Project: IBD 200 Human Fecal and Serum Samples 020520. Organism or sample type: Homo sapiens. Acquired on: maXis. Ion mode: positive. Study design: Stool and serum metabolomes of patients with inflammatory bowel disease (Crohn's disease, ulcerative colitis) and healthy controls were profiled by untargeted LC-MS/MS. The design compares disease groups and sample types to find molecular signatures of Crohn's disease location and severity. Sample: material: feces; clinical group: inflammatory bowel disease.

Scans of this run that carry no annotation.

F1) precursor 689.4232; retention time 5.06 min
89.060 52
102.068 38
117.090 24
124.080 39
133.085 100
146.094 28
166.090 32
177.111 85
199.122 24
221.137 21

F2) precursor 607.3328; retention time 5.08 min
89.059 50
102.067 30
124.079 47
133.085 100
144.076 27
146.094 19
166.088 36
177.111 54
291.171 20
301.157 17

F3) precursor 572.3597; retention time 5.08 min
73.029 20
80.054 52
89.059 65
102.068 49
124.080 74
133.085 100
144.077 40
146.094 35
155.100 14
177.111 69

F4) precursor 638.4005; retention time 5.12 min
89.059 40
102.067 46
124.080 61
133.085 100
144.077 30
146.094 32
155.097 27
168.106 25
177.112 45
221.137 35

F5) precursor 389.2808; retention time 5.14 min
105.070 49
133.101 65
143.085 55
145.101 51
157.100 67
159.117 47
197.132 48
235.148 50
335.237 100
353.248 86

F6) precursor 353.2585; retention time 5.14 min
143.085 90
145.101 68
157.101 100
169.100 54
183.116 72
185.130 62
209.132 78
225.165 46
235.148 70
297.183 58

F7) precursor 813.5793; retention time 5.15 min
271.164 7
335.236 24
353.249 100
354.251 28
355.253 7
371.258 38
372.262 18
389.269 64
390.274 18
407.281 22

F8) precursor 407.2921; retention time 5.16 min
119.084 30
159.115 34
197.132 43
199.147 32
213.163 65
225.165 33
243.139 78
245.151 36
307.242 90
353.248 100

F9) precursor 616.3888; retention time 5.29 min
89.059 62
102.067 20
133.085 100
144.075 41
146.095 31
166.088 20
177.112 69
188.100 17
265.163 17
301.153 17

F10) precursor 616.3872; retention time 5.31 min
89.059 73
102.067 63
124.079 49
131.069 22
133.086 100
144.076 46
168.103 27
177.111 47
199.126 22
232.129 37

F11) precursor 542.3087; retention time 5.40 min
80.946 7
124.077 6
133.084 8
162.111 100
163.117 14
188.103 7
209.079 9
339.173 14
381.186 8
483.216 9

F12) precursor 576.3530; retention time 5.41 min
80.054 12
89.060 14
102.067 14
124.081 9
133.084 16
142.937 18
164.920 100
177.111 19
533.183 17
539.201 23

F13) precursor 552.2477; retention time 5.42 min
89.058 20
395.222 69
396.233 19
413.236 80
414.237 27
431.261 17
493.194 100
494.201 21
511.199 70
529.209 25

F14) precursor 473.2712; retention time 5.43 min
135.115 9
147.116 10
149.131 10
161.130 13
175.145 14
195.134 8
215.181 13
275.200 15
357.279 100
358.278 24

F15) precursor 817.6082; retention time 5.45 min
337.254 4
355.264 100
356.267 25
357.269 5
371.258 3
373.274 88
374.276 32
375.279 4
391.286 5

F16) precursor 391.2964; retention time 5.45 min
105.070 42
119.086 39
131.085 27
133.100 37
145.100 43
147.116 44
159.116 35
173.133 24
213.161 29
355.263 100

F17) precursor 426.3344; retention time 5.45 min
107.085 10
157.101 9
159.115 10
193.122 10
259.169 11
355.264 100
356.267 28
373.270 10
393.210 10
411.220 13

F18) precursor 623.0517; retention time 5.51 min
351.959 6
393.969 19
413.978 12
415.971 14
455.986 12
475.994 17
477.987 38
540.006 100
541.008 13
558.020 32

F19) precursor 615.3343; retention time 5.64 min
89.060 19
102.067 12
124.081 9
133.082 12
202.083 31
281.165 9
313.151 100
314.156 24
325.150 55
490.234 10

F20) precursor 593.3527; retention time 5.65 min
124.076 6
180.101 100
181.105 12
303.170 47
304.174 8
305.181 2
343.167 8
344.173 8
468.248 6
470.264 2

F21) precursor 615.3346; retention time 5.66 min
124.083 8
133.086 8
202.084 31
203.086 7
313.151 100
314.163 23
325.153 57
326.159 8
490.231 10
491.228 7

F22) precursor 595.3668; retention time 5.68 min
124.075 7
180.102 100
181.104 11
303.169 36
304.173 6
343.164 6
344.172 4
345.179 3
468.251 2
470.265 3

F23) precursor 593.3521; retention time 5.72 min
124.075 6
180.101 100
181.105 10
303.170 55
304.173 12
343.165 11
344.172 9
468.248 8
469.251 2

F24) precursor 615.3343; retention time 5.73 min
190.084 4
202.083 44
281.162 4
313.152 100
314.156 20
315.169 4
325.152 54
326.154 9
367.156 4
490.228 9

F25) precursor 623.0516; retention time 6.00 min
331.954 9
393.968 16
413.975 14
415.972 13
455.986 15
475.995 20
477.987 35
540.006 100
541.011 12
558.017 31

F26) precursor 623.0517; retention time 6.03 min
331.952 9
393.969 18
413.976 12
415.973 12
455.988 15
475.997 22
477.990 40
540.005 100
541.005 13
558.017 36

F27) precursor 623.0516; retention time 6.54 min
289.944 8
393.971 18
413.977 12
415.970 12
455.989 17
475.993 19
477.989 45
540.005 100
541.007 13
558.018 33

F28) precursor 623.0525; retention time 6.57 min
331.954 8
393.970 24
413.977 12
415.972 10
455.986 15
475.995 19
477.992 38
540.007 100
541.008 16
558.016 30

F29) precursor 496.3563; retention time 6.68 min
71.085 5
104.107 35
121.064 6
124.997 6
181.083 6
184.072 100
185.083 10
191.069 6
258.110 6
478.330 7

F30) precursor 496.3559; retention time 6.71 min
80.947 4
86.096 10
89.057 3
104.107 36
123.042 5
124.998 9
184.072 100
258.115 5
313.270 7
478.328 5

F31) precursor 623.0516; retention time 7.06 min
331.954 8
393.972 17
413.980 11
415.972 11
455.987 17
475.995 12
477.988 40
540.007 100
541.008 12
558.018 40

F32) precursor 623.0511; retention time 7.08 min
289.943 9
331.955 9
393.972 23
415.971 11
455.987 15
475.991 22
477.990 37
540.006 100
541.006 11
558.017 35

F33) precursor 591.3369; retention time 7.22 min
123.041 6
123.082 5
180.101 44
181.105 6
195.101 5
262.932 5
299.142 5
301.155 100
302.171 6
303.174 12

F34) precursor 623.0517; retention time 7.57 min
289.941 8
393.969 20
413.978 12
415.975 14
455.987 21
475.991 17
477.990 38
540.007 100
541.008 13
558.018 42

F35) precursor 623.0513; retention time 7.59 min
331.950 9
393.971 21
413.980 10
415.969 11
455.986 17
475.993 22
477.990 32
540.007 100
541.006 8
558.016 34

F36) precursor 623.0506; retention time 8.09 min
289.942 8
393.973 21
413.978 9
415.969 10
455.990 14
475.991 17
477.989 33
540.006 100
541.009 16
558.018 31

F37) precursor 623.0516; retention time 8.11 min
331.953 10
393.971 20
413.976 17
415.973 11
455.985 21
475.995 22
477.992 34
540.007 100
541.012 10
558.019 30

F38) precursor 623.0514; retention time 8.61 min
351.955 6
393.971 17
413.978 10
415.971 17
455.987 19
475.990 16
477.989 46
540.008 100
541.007 13
558.018 33

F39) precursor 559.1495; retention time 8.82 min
123.044 65
123.080 50
139.073 51
184.886 53
209.083 67
216.921 52
237.114 55
253.104 65
307.151 54
557.421 100

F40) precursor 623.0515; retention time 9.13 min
331.958 7
393.972 15
413.974 14
415.973 16
455.987 13
475.993 20
477.991 35
540.006 100
541.010 13
558.017 30

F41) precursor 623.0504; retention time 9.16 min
331.953 6
393.968 13
413.981 9
415.975 13
455.989 18
475.996 21
477.989 40
540.006 100
541.015 9
558.014 28

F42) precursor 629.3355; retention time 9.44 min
137.060 53
197.086 100
209.083 52
226.953 46
237.115 51
267.120 52
285.005 47
295.158 52
339.138 51
627.354 47

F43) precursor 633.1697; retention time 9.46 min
123.042 99
125.024 43
195.097 45
197.075 50
211.093 44
226.949 91
237.115 100
271.108 39
279.122 50
365.229 42

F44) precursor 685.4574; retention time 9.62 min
123.041 100
158.961 35
197.077 41
209.080 38
226.947 38
237.108 47
251.124 41
284.814 32
291.154 36
311.142 37

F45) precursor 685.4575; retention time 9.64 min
123.041 100
151.078 34
181.084 39
193.083 51
197.078 37
216.917 35
226.951 44
237.111 42
239.124 34
423.208 32

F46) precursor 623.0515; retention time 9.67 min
289.939 8
331.953 10
393.970 10
415.971 16
455.983 19
475.995 12
477.993 30
540.004 100
541.011 13
558.014 30

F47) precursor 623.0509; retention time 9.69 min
393.973 17
413.980 9
415.974 21
455.989 13
475.996 12
477.990 41
478.989 8
540.005 100
541.012 11
558.016 32

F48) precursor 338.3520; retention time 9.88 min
69.070 75
81.069 57
83.085 100
95.085 86
97.101 81
100.076 51
107.085 48
111.080 48
121.100 57
135.117 47

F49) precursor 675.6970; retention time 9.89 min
97.101 8
123.041 9
149.133 11
200.952 6
303.306 14
304.312 5
321.317 19
322.317 7
338.342 100
339.345 27

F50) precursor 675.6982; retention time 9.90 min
95.084 4
97.100 5
111.117 5
114.091 4
121.101 5
303.305 13
321.316 23
322.320 8
338.341 100
339.345 25

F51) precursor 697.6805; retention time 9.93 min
123.041 7
158.963 12
179.104 10
181.082 8
193.082 9
200.954 10
226.950 21
251.125 8
360.326 100
361.323 27

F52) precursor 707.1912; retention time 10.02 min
121.061 29
193.084 29
200.952 68
226.948 100
228.958 21
235.132 21
237.111 32
251.114 23
291.155 22
320.861 22

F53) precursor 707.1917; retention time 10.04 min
123.041 38
197.075 31
200.954 100
209.077 40
216.920 46
218.923 26
226.952 65
237.110 24
295.152 27
307.144 27

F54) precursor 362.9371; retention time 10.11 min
90.976 100
158.963 32
184.888 13
193.085 13
226.949 13
237.112 9
251.127 10
361.147 18
361.195 11
361.229 11

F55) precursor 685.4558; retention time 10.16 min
90.974 36
123.042 66
216.923 100
218.920 38
223.091 48
226.950 88
237.109 41
253.107 36
254.112 47
281.134 44

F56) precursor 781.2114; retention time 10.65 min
137.056 30
158.965 16
216.925 39
219.102 22
226.953 100
265.142 18
277.140 23
311.147 22
336.924 25
410.857 16

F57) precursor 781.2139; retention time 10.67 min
132.987 42
195.098 75
200.952 91
209.079 50
216.922 100
226.950 100
336.927 32
367.169 37
378.905 39
437.193 66

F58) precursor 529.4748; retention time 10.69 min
90.976 50
123.040 44
158.964 79
197.077 29
200.955 100
209.076 30
226.952 40
235.128 29
271.118 30
527.438 62

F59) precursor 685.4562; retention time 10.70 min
158.962 58
177.089 32
197.077 42
216.922 83
226.951 100
237.112 31
253.144 31
323.151 35
683.312 41
683.554 45

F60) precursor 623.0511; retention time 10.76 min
90.976 17
123.043 22
158.962 27
200.952 25
216.924 32
226.952 61
455.990 18
477.994 28
540.005 100
558.016 30

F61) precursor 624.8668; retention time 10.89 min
123.043 4
158.962 3
216.922 6
226.950 9
477.992 5
540.008 11
541.009 2
558.012 3
622.028 100
623.032 13

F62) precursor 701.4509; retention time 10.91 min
90.976 10
158.962 12
195.102 9
200.952 8
216.925 9
226.951 100
362.926 19
430.913 9
699.567 10
699.628 14

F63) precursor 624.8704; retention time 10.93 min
158.964 5
216.922 6
226.950 11
235.130 3
455.990 3
477.982 2
540.007 8
558.021 4
622.028 100
623.035 18

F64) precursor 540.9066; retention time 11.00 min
123.043 17
200.951 100
205.041 10
216.930 13
223.095 9
226.954 15
282.283 10
295.150 15
336.924 21
539.276 21

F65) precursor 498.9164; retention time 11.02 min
90.976 16
158.963 39
179.067 8
181.084 9
197.078 9
226.951 100
237.111 7
367.172 7
497.238 14
497.272 8

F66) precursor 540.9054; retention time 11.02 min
123.042 20
200.951 100
201.956 8
226.951 17
233.114 8
251.129 13
279.120 8
282.278 12
336.926 15
539.282 22

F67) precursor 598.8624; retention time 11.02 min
90.977 15
123.040 10
200.952 69
216.922 11
218.915 11
226.952 100
235.134 13
362.925 11
394.881 9
597.318 26

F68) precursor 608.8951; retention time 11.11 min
64.978 11
121.066 10
123.042 28
158.964 25
183.069 10
200.952 100
216.928 9
238.116 8
295.148 13
336.929 30

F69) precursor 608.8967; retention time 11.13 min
137.060 11
158.961 7
200.951 100
225.074 6
226.952 11
277.144 8
295.152 7
309.131 6
336.927 15
605.385 7

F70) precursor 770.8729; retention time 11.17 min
90.976 12
123.041 20
158.962 10
195.095 10
226.952 100
294.943 8
295.151 9
336.930 8
362.924 18
430.915 13

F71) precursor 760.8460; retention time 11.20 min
83.061 13
90.976 14
158.965 12
200.952 22
216.923 31
226.950 100
295.153 11
352.895 26
420.884 18
422.880 15

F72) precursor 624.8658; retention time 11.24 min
90.977 3
158.964 3
200.955 2
216.920 3
226.952 8
477.989 4
540.008 13
558.017 3
622.030 100
623.031 14

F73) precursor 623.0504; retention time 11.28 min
90.975 23
179.065 18
216.921 21
218.918 14
226.952 48
455.989 15
475.998 22
477.986 54
540.009 100
558.016 34

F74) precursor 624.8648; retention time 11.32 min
123.041 4
200.951 4
216.922 7
226.952 10
455.992 3
477.988 3
540.008 12
558.012 4
622.029 100
623.033 21

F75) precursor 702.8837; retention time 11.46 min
90.975 14
123.042 10
158.963 21
200.955 7
216.924 7
226.952 100
253.103 12
362.924 15
430.914 9
699.591 6

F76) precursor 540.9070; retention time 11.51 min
123.040 19
137.057 10
158.963 13
193.083 10
200.953 100
237.111 14
251.123 15
256.260 12
297.158 8
539.283 10

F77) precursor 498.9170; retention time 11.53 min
90.977 19
123.039 12
137.055 5
158.964 37
197.076 4
226.951 100
237.111 6
253.106 6
253.138 4
497.277 5

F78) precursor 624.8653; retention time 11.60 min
123.044 3
158.962 2
181.082 3
200.948 2
216.925 5
226.950 13
477.986 3
540.004 12
622.029 100
623.034 17

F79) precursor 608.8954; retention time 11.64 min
64.977 5
123.043 9
158.963 11
193.084 5
197.079 5
200.951 100
209.075 5
226.951 7
235.131 5
336.928 12

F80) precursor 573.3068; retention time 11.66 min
123.041 16
132.991 12
137.059 9
158.963 20
193.083 11
197.079 13
200.954 20
235.050 9
253.099 9
571.504 100

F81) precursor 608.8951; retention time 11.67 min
123.040 13
137.057 8
158.964 7
200.952 100
216.925 9
226.947 7
237.111 9
253.108 7
336.926 15
607.329 8

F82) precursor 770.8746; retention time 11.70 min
90.977 10
200.952 10
209.082 10
216.925 12
226.952 100
237.107 9
261.107 8
336.926 12
362.923 41
430.915 14

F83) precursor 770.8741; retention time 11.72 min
158.964 32
200.953 8
216.920 9
226.950 100
294.940 18
311.159 7
336.933 7
362.927 45
363.929 7
430.911 28

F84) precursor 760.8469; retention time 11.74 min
158.963 19
200.953 20
216.921 47
218.920 9
226.951 100
327.145 16
352.899 41
362.933 21
420.890 12
422.882 12

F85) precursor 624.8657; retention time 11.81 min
123.040 5
158.964 3
216.924 4
226.953 12
455.987 3
475.986 3
477.993 3
540.005 14
622.029 100
623.032 16

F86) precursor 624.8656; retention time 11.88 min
90.976 3
158.963 5
200.952 4
216.919 5
226.951 16
323.145 3
477.989 5
540.009 11
622.029 100
623.029 17

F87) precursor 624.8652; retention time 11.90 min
90.974 3
158.963 6
200.952 6
216.923 10
226.950 13
475.999 4
477.986 5
540.010 10
622.030 100
623.035 21

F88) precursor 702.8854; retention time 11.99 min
90.976 10
123.040 10
158.963 30
216.919 7
226.951 100
293.136 5
294.936 14
298.970 5
362.926 20
430.910 6

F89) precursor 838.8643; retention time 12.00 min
158.964 19
226.951 100
294.939 21
362.925 79
430.912 69
431.915 8
498.899 7
566.889 23
567.897 7
702.856 7

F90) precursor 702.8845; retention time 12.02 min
158.965 24
181.085 5
200.950 14
216.924 6
226.951 100
294.938 10
362.929 34
430.910 17
699.609 7
700.573 8

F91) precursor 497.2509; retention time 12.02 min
90.977 82
123.041 10
132.987 9
158.962 100
195.097 15
209.076 12
226.950 61
235.130 14
237.112 23
251.123 14

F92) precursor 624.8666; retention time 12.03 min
123.042 4
158.965 3
200.953 5
216.921 8
218.918 4
226.952 12
477.991 6
540.006 12
622.028 100
623.032 20

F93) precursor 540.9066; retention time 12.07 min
123.042 8
158.963 5
200.952 100
226.952 20
237.107 8
251.124 8
295.149 8
311.147 5
336.927 29
539.290 12

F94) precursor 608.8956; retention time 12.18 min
64.977 5
123.040 5
200.952 100
221.113 5
226.950 11
235.125 6
237.105 5
270.977 5
336.925 23
404.914 5

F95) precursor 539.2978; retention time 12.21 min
64.977 17
90.977 13
123.041 14
193.083 12
200.951 100
256.262 10
295.148 13
311.292 13
537.270 15
539.293 14

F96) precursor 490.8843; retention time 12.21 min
90.977 20
123.041 20
137.055 14
158.964 55
200.948 8
209.078 11
216.922 100
218.918 28
226.949 74
489.291 11

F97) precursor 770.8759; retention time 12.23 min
90.977 9
158.963 13
181.083 8
193.085 18
216.923 11
226.951 100
294.940 10
362.925 41
430.913 13
498.903 10

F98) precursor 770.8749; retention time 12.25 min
158.965 9
200.951 10
216.923 8
226.952 100
237.113 8
325.168 8
362.927 36
430.914 14
498.897 7
767.383 8

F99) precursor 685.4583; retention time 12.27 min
123.042 20
137.057 24
158.963 20
193.083 21
216.923 78
218.920 46
226.952 100
237.108 26
683.341 26
683.636 35

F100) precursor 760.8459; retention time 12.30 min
216.920 22
218.921 11
226.952 100
352.897 19
354.911 9
362.924 25
420.891 7
422.880 8
430.909 9
757.665 10
